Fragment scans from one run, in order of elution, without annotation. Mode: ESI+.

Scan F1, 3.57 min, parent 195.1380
55.935 13%; 61.011 17%; 67.055 55%; 69.071 13%; 72.938 12%; 79.022 11%; 79.055 33%; 81.034 21%; 81.070 100%; 83.049 12%; 83.086 14%; 90.948 28%; 91.055 29%; 93.070 65%; 95.086 42%; 97.065 13%; 105.070 11%; 105.917 13%; 107.049 11%; 107.086 30%; 117.070 20%; 118.925 41%; 121.101 14%; 131.085 20%; 133.101 46%; 135.081 13%; 135.117 66%; 136.935 19%; 149.132 25%; 151.959 12%; 157.011 12%; 159.117 27%; 166.995 44%; 177.127 20%; 185.006 35%; 195.137 20%

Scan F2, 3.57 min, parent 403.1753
129.070 1%; 157.065 3%; 161.096 9%; 167.070 12%; 174.068 1%; 175.075 7%; 177.055 8%; 181.050 31%; 181.086 35%; 182.089 2%; 183.065 2%; 189.091 49%; 190.095 1%; 192.078 14%; 193.085 2%; 205.086 4%; 206.093 6%; 207.101 10%; 217.085 6%; 221.081 4%; 221.117 100%; 222.088 2%; 222.121 7%; 231.102 3%; 234.089 3%; 249.112 28%; 278.093 2%; 293.118 3%; 321.112 3%; 325.143 2%; 344.125 4%; 353.138 1%; 373.126 2%; 385.165 3%; 388.149 4%; 403.174 10%

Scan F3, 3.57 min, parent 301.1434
67.055 14%; 69.070 10%; 83.050 99%; 109.101 43%; 137.060 17%; 149.060 25%; 177.055 18%; 187.075 15%; 189.091 16%; 191.070 11%; 195.117 13%; 199.076 11%; 199.112 13%; 201.091 100%; 203.070 44%; 203.106 11%; 209.096 31%; 211.075 18%; 213.091 18%; 213.127 11%; 215.107 16%; 217.086 36%; 223.112 31%; 227.105 13%; 228.114 11%; 231.102 25%; 231.138 12%; 241.086 21%; 241.122 59%; 255.138 22%; 259.096 18%; 269.081 15%; 273.112 37%; 273.148 12%; 283.133 12%; 301.143 27%

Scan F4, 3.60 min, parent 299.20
55.055 3%; 81.070 6%; 85.065 3%; 93.070 3%; 95.086 6%; 107.086 4%; 109.101 6%; 111.081 9%; 121.101 3%; 135.080 8%; 147.080 18%; 159.080 6%; 163.075 11%; 169.101 12%; 171.080 7%; 173.096 13%; 183.117 3%; 185.096 27%; 187.112 22%; 197.096 15%; 198.103 7%; 199.111 25%; 201.127 6%; 211.112 45%; 213.127 100%; 214.130 7%; 215.142 6%; 225.127 25%; 227.142 12%; 229.122 9%; 239.106 3%; 239.143 15%; 253.159 3%; 257.117 9%; 281.189 23%; 299.200 76%

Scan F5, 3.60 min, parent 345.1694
114.091 2%; 135.081 3%; 151.039 5%; 152.042 2%; 163.075 44%; 173.095 2%; 175.076 2%; 187.075 7%; 189.091 3%; 197.096 2%; 199.112 2%; 201.090 3%; 203.107 2%; 211.112 2%; 215.106 29%; 216.114 13%; 217.123 3%; 227.105 2%; 229.086 13%; 229.122 39%; 230.125 2%; 233.153 6%; 243.101 14%; 243.138 6%; 255.100 10%; 256.108 6%; 257.117 100%; 257.153 18%; 258.121 7%; 281.150 2%; 285.147 6%; 299.163 9%; 313.034 5%; 327.159 2%; 330.036 5%; 345.165 2%

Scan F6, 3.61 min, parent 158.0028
55.935 18%; 60.987 2%; 63.003 2%; 70.958 1%; 72.938 3%; 73.945 2%; 74.938 5%; 76.934 2%; 78.997 21%; 88.969 3%; 89.940 2%; 90.948 4%; 92.948 2%; 97.008 29%; 106.992 100%; 107.951 4%; 113.964 1%; 114.972 2%; 115.964 14%; 116.005 2%; 117.935 2%; 117.960 6%; 125.003 92%; 125.961 2%; 126.955 1%; 128.951 22%; 130.008 2%; 133.975 2%; 135.945 11%; 146.961 6%; 148.018 2%; 153.956 3%; 158.003 2%

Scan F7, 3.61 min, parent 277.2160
67.055 14%; 69.070 16%; 79.055 12%; 81.070 34%; 83.050 71%; 83.086 11%; 93.070 31%; 95.086 35%; 99.081 10%; 105.070 21%; 107.086 33%; 109.101 46%; 119.086 31%; 121.101 90%; 123.080 15%; 123.117 26%; 133.101 20%; 135.080 27%; 135.117 57%; 137.096 12%; 145.101 18%; 147.117 15%; 149.096 25%; 149.132 13%; 151.111 13%; 159.117 13%; 161.132 36%; 171.117 15%; 175.148 25%; 185.132 13%; 189.127 13%; 201.164 13%; 203.143 16%; 241.195 30%; 259.205 49%; 277.216 100%

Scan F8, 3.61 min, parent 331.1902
69.070 2%; 85.029 2%; 95.086 3%; 107.086 4%; 109.101 12%; 121.065 2%; 121.101 3%; 123.081 3%; 125.096 17%; 135.080 16%; 135.117 2%; 137.096 5%; 145.065 3%; 147.080 3%; 149.060 2%; 149.096 4%; 155.106 2%; 159.080 2%; 161.096 2%; 163.075 100%; 163.111 9%; 164.079 5%; 177.091 22%; 181.122 6%; 187.075 2%; 189.091 6%; 201.091 2%; 203.106 3%; 215.106 2%; 229.085 2%; 229.122 2%; 231.137 2%; 241.122 2%; 247.096 2%; 295.168 4%; 313.180 4%

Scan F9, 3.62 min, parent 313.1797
69.070 17%; 83.050 7%; 83.086 10%; 95.086 11%; 107.086 7%; 109.102 8%; 121.101 9%; 123.080 8%; 135.080 19%; 147.080 14%; 151.111 9%; 161.059 11%; 161.096 8%; 163.075 100%; 163.111 21%; 175.075 7%; 177.091 20%; 187.075 8%; 189.091 25%; 199.111 9%; 201.091 16%; 203.106 20%; 213.128 9%; 215.106 30%; 217.122 9%; 227.106 23%; 229.086 95%; 229.121 27%; 241.121 7%; 243.101 43%; 253.121 7%; 255.138 43%; 267.173 8%; 280.147 7%; 295.169 34%; 313.179 35%

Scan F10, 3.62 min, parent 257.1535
59.050 3%; 69.070 6%; 71.086 4%; 81.070 4%; 83.086 4%; 95.086 15%; 101.950 3%; 107.049 3%; 107.086 3%; 111.081 29%; 113.096 3%; 121.065 3%; 133.065 32%; 134.956 4%; 145.065 39%; 147.080 9%; 157.065 23%; 159.080 100%; 160.084 5%; 171.080 22%; 173.096 34%; 183.080 23%; 185.096 5%; 197.096 16%; 197.974 3%; 199.112 6%; 201.091 7%; 211.111 9%; 213.127 11%; 215.107 8%; 229.122 3%; 229.158 6%; 239.143 22%; 241.997 4%; 242.094 6%; 257.153 18%

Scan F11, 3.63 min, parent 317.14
69.034 2%; 71.049 1%; 197.096 3%; 199.075 1%; 203.070 15%; 211.111 1%; 215.107 1%; 217.086 1%; 225.091 5%; 227.070 7%; 229.086 5%; 229.121 4%; 231.065 4%; 233.080 100%; 234.084 7%; 239.106 4%; 241.086 4%; 242.093 5%; 243.101 1%; 243.137 1%; 244.073 1%; 245.081 2%; 253.122 4%; 256.109 3%; 257.117 56%; 258.121 4%; 259.096 9%; 267.101 1%; 271.097 1%; 271.132 6%; 281.116 4%; 284.104 3%; 298.188 1%; 299.127 9%

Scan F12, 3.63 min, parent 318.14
69.034 2%; 71.050 1%; 197.096 3%; 199.075 2%; 203.070 19%; 204.073 4%; 217.086 2%; 225.091 5%; 226.095 2%; 227.070 7%; 228.074 2%; 229.086 6%; 229.121 5%; 231.065 5%; 233.080 100%; 234.084 23%; 239.106 4%; 240.110 1%; 241.085 3%; 242.093 6%; 243.099 2%; 245.080 2%; 253.122 4%; 256.109 3%; 257.117 54%; 258.120 15%; 259.096 10%; 260.099 3%; 267.101 2%; 271.097 1%; 271.132 6%; 272.136 2%; 281.116 4%; 284.104 4%; 299.127 8%; 300.131 3%

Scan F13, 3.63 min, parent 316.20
95.086 2%; 119.085 2%; 169.101 2%; 171.117 6%; 185.133 3%; 195.116 2%; 197.095 3%; 197.132 2%; 203.070 17%; 209.132 4%; 211.111 2%; 211.146 2%; 213.091 2%; 215.106 2%; 225.091 5%; 227.070 7%; 229.086 6%; 229.121 5%; 231.065 4%; 233.080 100%; 239.106 4%; 241.085 4%; 242.093 5%; 245.081 2%; 251.179 3%; 253.122 4%; 256.109 3%; 257.117 57%; 259.096 9%; 271.097 2%; 271.132 6%; 281.117 5%; 284.103 4%; 297.184 8%; 298.188 3%; 299.127 9%

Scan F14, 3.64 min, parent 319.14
198.099 3%; 203.070 9%; 204.074 17%; 205.075 2%; 218.089 2%; 225.090 2%; 226.094 6%; 227.070 3%; 228.073 8%; 229.084 2%; 229.121 2%; 230.090 6%; 230.125 5%; 231.064 3%; 232.068 4%; 233.081 39%; 234.084 100%; 235.086 21%; 240.110 5%; 242.090 5%; 243.097 7%; 244.103 2%; 246.083 2%; 254.125 5%; 257.116 14%; 258.120 66%; 259.096 3%; 259.122 14%; 260.100 12%; 261.102 3%; 272.100 2%; 272.136 7%; 282.120 5%; 285.107 4%; 300.131 11%; 301.134 3%

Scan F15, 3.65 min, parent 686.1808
63.983 13%; 297.183 10%; 369.195 5%; 370.051 10%; 371.056 7%; 387.052 9%; 388.060 8%; 402.038 4%; 505.055 6%; 506.069 8%; 517.053 12%; 518.064 100%; 519.071 18%; 530.070 5%; 531.071 26%; 532.078 14%; 541.093 5%; 544.080 6%; 559.104 9%; 569.087 10%; 571.105 5%; 572.110 6%; 584.115 11%; 585.117 9%; 587.098 56%; 588.102 8%; 600.107 13%; 601.113 8%; 602.120 34%; 603.129 6%; 612.147 6%; 615.130 7%; 653.145 10%; 656.133 20%; 668.169 21%; 671.156 13%

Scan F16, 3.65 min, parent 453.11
114.092 4%; 275.000 26%; 289.014 11%; 290.996 3%; 293.010 12%; 301.013 3%; 305.011 70%; 306.014 4%; 311.023 6%; 315.030 11%; 318.991 25%; 323.020 37%; 324.022 3%; 327.026 3%; 328.027 46%; 331.027 11%; 331.997 6%; 340.038 3%; 341.035 11%; 343.062 5%; 345.007 5%; 356.034 32%; 357.040 10%; 371.057 100%; 372.059 13%; 384.064 10%; 388.023 24%; 389.022 4%; 389.068 69%; 390.070 11%; 397.060 49%; 398.050 6%; 407.079 4%; 412.085 22%; 415.071 16%; 429.051 3%

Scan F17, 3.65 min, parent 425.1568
63.977 100%; 75.963 6%; 92.125 6%; 108.913 5%; 130.174 7%; 233.172 6%; 237.117 6%; 287.055 25%; 407.240 8%; 425.156 39%

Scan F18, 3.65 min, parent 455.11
64.085 56%; 64.089 28%; 168.213 5%; 251.021 9%; 265.002 10%; 267.120 6%; 279.016 6%; 291.016 8%; 293.031 6%; 306.012 7%; 307.011 22%; 317.035 6%; 317.069 35%; 321.026 44%; 325.024 11%; 333.997 11%; 335.006 49%; 343.041 6%; 345.062 43%; 358.034 13%; 359.036 7%; 363.072 10%; 372.060 8%; 376.045 8%; 390.024 100%; 390.071 12%; 399.061 39%; 414.085 9%

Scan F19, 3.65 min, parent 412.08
275.000 40%; 277.987 4%; 286.998 10%; 289.015 28%; 290.995 4%; 293.010 19%; 301.015 11%; 305.010 100%; 306.013 6%; 311.021 10%; 315.032 10%; 317.010 4%; 318.990 37%; 323.021 63%; 324.025 4%; 327.029 4%; 328.027 28%; 329.044 4%; 331.026 6%; 331.997 11%; 341.041 7%; 343.061 7%; 345.003 6%; 347.042 4%; 356.034 37%; 357.038 7%; 370.051 4%; 371.057 51%; 372.059 4%; 374.044 8%; 388.023 45%; 389.028 3%; 389.068 33%; 392.057 7%; 397.060 38%; 398.063 4%

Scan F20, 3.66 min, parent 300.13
69.034 5%; 187.075 2%; 197.096 6%; 201.091 4%; 203.070 2%; 211.111 3%; 213.127 2%; 215.106 3%; 217.086 5%; 221.096 3%; 225.091 9%; 226.096 4%; 227.070 3%; 229.087 2%; 229.122 7%; 230.125 2%; 231.064 2%; 239.106 10%; 240.110 3%; 241.086 7%; 242.093 24%; 243.097 7%; 253.122 5%; 256.109 13%; 257.117 100%; 258.120 34%; 259.096 7%; 260.099 2%; 266.093 2%; 267.101 2%; 271.132 5%; 272.136 2%; 281.117 4%; 284.104 7%; 285.107 2%; 300.130 3%

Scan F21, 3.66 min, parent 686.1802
63.973 17%; 370.048 7%; 371.056 12%; 387.052 9%; 388.058 10%; 505.055 6%; 506.062 7%; 517.053 13%; 518.064 100%; 519.067 46%; 520.072 7%; 531.069 28%; 532.077 24%; 541.091 7%; 545.085 5%; 559.100 11%; 569.082 12%; 571.104 7%; 572.105 6%; 584.113 9%; 585.118 12%; 587.098 51%; 588.102 28%; 600.108 12%; 601.109 11%; 602.119 27%; 603.121 14%; 615.130 7%; 653.142 8%; 654.148 12%; 656.135 12%; 657.131 7%; 668.166 11%; 669.173 10%; 671.159 10%; 672.159 8%

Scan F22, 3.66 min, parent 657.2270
476.102 4%; 477.112 10%; 489.112 100%; 490.117 9%; 502.119 12%; 503.123 2%; 515.127 14%; 527.127 1%; 540.139 2%; 546.146 1%; 555.159 9%; 558.062 1%; 558.146 28%; 559.149 4%; 571.151 1%; 573.169 27%; 574.171 4%; 591.179 5%; 624.193 3%; 627.173 1%; 642.202 4%

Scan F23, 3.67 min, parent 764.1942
177.055 11%; 370.052 4%; 387.051 5%; 388.059 10%; 505.057 5%; 506.064 6%; 517.058 13%; 518.063 100%; 519.067 12%; 531.071 23%; 532.078 14%; 541.094 6%; 544.078 4%; 559.102 11%; 569.091 4%; 572.111 4%; 583.103 6%; 584.108 14%; 585.113 6%; 587.099 50%; 588.102 6%; 600.108 5%; 601.115 11%; 602.121 77%; 603.125 15%; 610.126 5%; 615.132 17%; 625.145 11%; 643.159 5%; 653.143 15%; 656.128 13%; 668.171 42%; 669.172 9%; 671.158 27%; 672.161 3%; 686.181 10%

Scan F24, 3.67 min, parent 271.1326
135.080 12%; 193.101 2%; 195.080 1%; 197.096 2%; 201.091 100%; 202.094 7%; 210.103 1%; 211.112 2%; 212.083 1%; 213.091 2%; 214.097 1%; 215.106 3%; 221.096 4%; 222.104 2%; 225.127 1%; 227.106 6%; 228.114 11%; 229.122 6%; 238.099 19%; 239.104 2%; 243.138 5%; 253.122 25%; 254.126 2%; 256.109 9%; 271.132 27%

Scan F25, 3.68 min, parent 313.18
57.070 1%; 93.070 1%; 95.086 3%; 109.101 1%; 111.081 1%; 123.044 3%; 123.081 1%; 135.081 5%; 137.060 15%; 147.080 1%; 151.075 6%; 151.112 2%; 163.075 20%; 163.112 4%; 173.096 2%; 177.091 2%; 187.111 1%; 189.091 8%; 193.101 1%; 199.112 5%; 203.106 5%; 211.111 3%; 213.127 7%; 215.107 3%; 227.106 100%; 228.110 5%; 229.086 4%; 229.122 3%; 239.143 1%; 241.120 1%; 241.158 6%; 253.122 3%; 267.174 2%; 271.169 1%; 295.170 6%; 313.177 7%

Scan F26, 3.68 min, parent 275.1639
55.055 11%; 69.070 5%; 71.050 6%; 81.070 5%; 83.086 12%; 85.065 7%; 95.086 11%; 99.081 13%; 107.086 5%; 109.101 13%; 121.101 10%; 123.044 15%; 133.101 6%; 135.116 6%; 149.060 61%; 161.059 9%; 163.075 46%; 171.081 5%; 173.060 9%; 175.075 24%; 177.091 20%; 185.096 9%; 187.075 40%; 189.091 100%; 190.094 5%; 191.106 9%; 201.091 20%; 203.107 14%; 205.122 5%; 215.106 12%; 217.087 6%; 217.122 13%; 228.114 5%; 257.153 27%; 259.133 9%; 275.164 9%

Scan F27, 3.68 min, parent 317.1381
135.821 1%; 197.096 2%; 203.070 17%; 217.086 1%; 225.091 4%; 227.070 7%; 229.085 6%; 229.122 6%; 231.065 3%; 233.081 100%; 234.084 5%; 239.106 4%; 241.085 1%; 242.094 5%; 243.065 1%; 243.100 2%; 245.081 1%; 253.122 4%; 256.110 2%; 257.117 58%; 258.121 5%; 259.096 11%; 266.094 1%; 267.101 2%; 271.132 6%; 281.117 5%; 284.105 3%; 299.129 6%; 300.133 1%

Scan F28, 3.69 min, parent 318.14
69.034 2%; 165.054 3%; 197.097 3%; 199.074 2%; 203.070 16%; 204.074 3%; 215.106 2%; 217.086 2%; 225.091 6%; 226.095 2%; 227.070 8%; 228.074 2%; 229.086 7%; 229.121 5%; 230.126 2%; 231.065 4%; 233.081 100%; 234.084 21%; 239.106 5%; 241.086 3%; 242.093 6%; 243.099 2%; 245.080 2%; 253.122 3%; 256.109 4%; 257.117 52%; 258.120 15%; 259.096 10%; 260.099 2%; 271.133 6%; 272.137 2%; 281.116 4%; 282.120 1%; 284.104 3%; 299.127 7%; 300.130 3%

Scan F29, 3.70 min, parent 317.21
95.086 4%; 169.101 3%; 171.116 2%; 183.117 3%; 187.112 2%; 197.096 5%; 197.132 4%; 203.070 16%; 211.111 3%; 211.148 2%; 215.106 5%; 225.091 5%; 227.070 6%; 229.086 6%; 229.122 7%; 231.066 4%; 233.081 100%; 234.084 7%; 239.107 3%; 239.179 2%; 241.085 4%; 242.093 5%; 243.065 2%; 253.122 4%; 253.194 4%; 256.109 3%; 257.117 53%; 258.120 5%; 259.096 10%; 271.133 5%; 281.117 4%; 281.189 4%; 284.104 3%; 299.128 9%; 299.199 5%; 317.208 2%

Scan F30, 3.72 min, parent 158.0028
55.055 1%; 55.935 16%; 60.987 2%; 63.003 2%; 69.070 3%; 72.938 3%; 73.945 1%; 74.938 6%; 76.933 2%; 78.997 20%; 81.070 1%; 88.969 2%; 89.940 1%; 90.948 4%; 92.948 2%; 95.086 1%; 97.008 29%; 97.101 1%; 106.992 100%; 107.951 3%; 114.972 3%; 115.964 13%; 116.005 1%; 117.935 2%; 117.960 5%; 121.101 1%; 125.003 96%; 125.961 2%; 128.951 22%; 130.008 2%; 133.975 2%; 135.945 10%; 146.961 6%; 148.018 2%; 153.956 4%; 158.002 2%

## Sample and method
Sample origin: Euphorbiaceae
Acquired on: Q-Exactive Plus
Preparation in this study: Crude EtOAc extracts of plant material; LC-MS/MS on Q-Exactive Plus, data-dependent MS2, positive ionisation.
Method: Q-Exactive Plus, ddMS2, positive mode
Material: plant crude extract
Setting: New Caledonia
Extract: ethyl acetate
Project: New Caledonian Euphorbiaceae part2
